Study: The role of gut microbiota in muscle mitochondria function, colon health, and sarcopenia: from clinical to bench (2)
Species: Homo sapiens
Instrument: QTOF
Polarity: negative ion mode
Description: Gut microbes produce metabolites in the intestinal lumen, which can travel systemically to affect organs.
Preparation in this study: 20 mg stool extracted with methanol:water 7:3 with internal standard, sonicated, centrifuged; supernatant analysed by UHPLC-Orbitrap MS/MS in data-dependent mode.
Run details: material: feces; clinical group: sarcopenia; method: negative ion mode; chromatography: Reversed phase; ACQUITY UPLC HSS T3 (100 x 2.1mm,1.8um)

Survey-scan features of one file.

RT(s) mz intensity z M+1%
242 373.152 4.2e2 - -
242 981.014 3.0e2 - -
242 235.061 1.6e3 - -
242 183.103 4.4e2 - -
243 361.133 6.3e2 - -
243 635.270 5.4e2 - -
243 439.134 8.9e2 - -
243 577.285 5.1e2 - -
243 408.132 3.2e2 - -
244 304.118 8.1e2 - -
244 191.047 7.2e2 - -
244 528.233 6.6e2 - -
244 510.186 6.1e2 - -
244 234.041 5.9e2 - -
244 174.056 1.4e3 - -
244 130.066 1.2e3 - -
244 423.119 1.2e3 - -
244 421.103 1.0e3 - -
244 485.204 1.0e3 1 29
244 236.056 9.6e2 - -
244 265.046 8.8e2 - -
244 378.155 8.6e2 - -
244 190.051 8.4e2 - -
244 263.095 8.1e2 - -
244 405.109 6.3e2 - -
244 437.097 6.0e2 - -
244 160.040 5.2e2 - -
244 445.189 5.2e2 - -
244 328.043 5.1e2 - -
244 367.113 4.6e2 - -
244 417.170 4.2e2 - -
244 315.123 4.0e2 - -
244 287.148 3.5e2 - -
244 131.038 3.4e2 - -
244 381.191 3.4e2 - -
244 362.055 3.2e2 - -
245 249.051 1.6e3 - -
245 116.051 1.6e3 - -
245 125.874 1.5e3 - -
245 409.139 1.4e3 - -
